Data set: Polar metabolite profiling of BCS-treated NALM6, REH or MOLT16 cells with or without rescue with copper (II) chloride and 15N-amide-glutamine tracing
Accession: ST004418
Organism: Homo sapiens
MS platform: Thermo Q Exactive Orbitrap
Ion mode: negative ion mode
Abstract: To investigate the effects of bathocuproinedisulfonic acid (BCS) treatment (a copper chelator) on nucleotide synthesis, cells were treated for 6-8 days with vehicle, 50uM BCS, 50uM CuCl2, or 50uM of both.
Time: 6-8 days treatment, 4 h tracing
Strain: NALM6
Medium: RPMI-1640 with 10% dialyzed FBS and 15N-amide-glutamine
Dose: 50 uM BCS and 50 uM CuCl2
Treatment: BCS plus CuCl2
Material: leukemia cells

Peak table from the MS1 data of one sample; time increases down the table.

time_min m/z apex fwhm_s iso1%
19.25 161.953 1.6e5 6 -
19.25 418.866 1.3e5 6 -
19.27 489.854 1.4e5 3 -
19.27 188.932 3.9e5 16 -
19.27 719.096 2.5e5 9 -
19.27 697.105 2.4e5 4 -
19.27 335.056 2.2e5 3 -
19.27 295.036 1.9e5 7 -
19.27 401.078 1.8e5 6 -
19.27 628.829 1.3e5 22 -
19.29 257.982 3.9e5 4 -
19.30 162.955 7.1e5 13 -
19.30 825.394 3.2e5 7 -
19.30 248.896 1.6e5 4 -
19.30 754.752 1.4e5 9 -
19.30 951.190 1.4e5 12 -
19.30 246.930 1.4e5 8 -
19.30 456.940 1.3e5 4 -
19.30 505.835 1.3e5 6 -
19.32 211.954 1.7e5 22 -
19.35 790.073 2.6e5 10 -
19.35 873.713 2.3e5 9 -
19.35 87.020 1.3e5 9 -
19.35 146.988 1.3e5 9 -
19.35 354.893 1.3e5 6 -
19.39 257.982 4.3e5 4 -
19.39 416.947 1.3e5 8 -
19.39 825.060 2.5e5 9 -
19.39 979.342 2.2e5 13 -
19.39 895.703 1.9e5 15 -
19.39 984.174 1.4e5 12 79
19.42 122.974 2.3e5 15 -
19.42 767.748 1.5e5 9 -
19.42 188.933 1.4e5 10 -
19.44 838.391 2.1e5 22 -
19.44 754.418 1.3e5 9 -
19.47 874.047 1.3e5 10 -
19.49 200.958 2.0e5 25 -
19.49 878.708 1.8e5 9 -
19.52 914.026 1.2e5 9 -
19.54 138.943 5.4e5 6 -
19.54 830.050 1.9e5 9 -
19.54 865.372 1.4e5 7 -
19.57 746.745 3.6e5 9 14
19.57 779.731 3.0e5 9 -
19.57 799.727 2.8e5 9 36
19.57 832.713 2.8e5 7 -
19.57 852.711 2.4e5 9 -
19.57 905.692 2.0e5 7 33
19.57 885.695 1.8e5 7 -
19.57 900.694 1.5e5 7 -
19.57 938.678 1.3e5 7 -
19.57 843.381 1.3e5 7 -
19.59 620.785 3.2e5 9 19
19.59 375.870 5.3e5 8 13
19.59 726.748 4.2e5 9 19
19.59 673.767 4.1e5 7 16
19.59 99.009 3.5e5 24 -
19.59 946.665 3.4e5 7 -
19.59 640.781 3.4e5 7 16
19.59 693.763 3.2e5 8 32
19.59 860.696 1.4e5 6 -
19.61 355.873 5.5e5 9 10
19.61 562.800 3.0e5 10 12
19.61 567.802 2.4e5 9 -
19.61 587.799 2.1e5 7 -
19.62 408.855 7.1e5 9 -
19.62 840.700 4.9e5 7 12
19.62 734.736 3.8e5 9 -
19.62 681.754 2.7e5 6 21
19.62 648.768 2.2e5 6 22
19.62 701.750 1.9e5 6 -
19.62 754.731 1.7e5 7 -
19.62 787.717 1.4e5 6 -
19.62 461.838 1.3e5 9 -
19.64 522.807 5.5e5 10 7
19.64 628.772 5.2e5 8 15
19.64 595.786 1.8e5 6 33
19.64 575.789 1.7e5 6 20
19.64 416.843 1.9e6 10 6
19.64 456.835 8.3e5 10 7
19.64 91.022 4.4e5 506 -
19.64 856.674 2.8e5 8 -
19.64 636.759 2.4e5 5 27
19.64 962.639 2.0e5 6 -
19.64 709.737 1.9e5 6 -
19.64 656.755 1.8e5 5 43
19.64 689.740 1.6e5 7 26
19.64 742.722 1.6e5 6 -
19.64 762.719 1.6e5 6 -
19.64 603.773 1.5e5 6 39
19.64 583.776 1.4e5 6 25
19.64 795.705 1.3e5 6 -
19.66 350.871 1.8e6 11 4
19.66 363.860 2.7e5 8 13
19.66 383.857 2.0e5 8 28
19.66 697.728 1.3e5 6 38
19.67 644.746 3.9e5 6 14
19.67 750.710 2.4e5 8 -
19.67 978.612 1.6e5 6 -
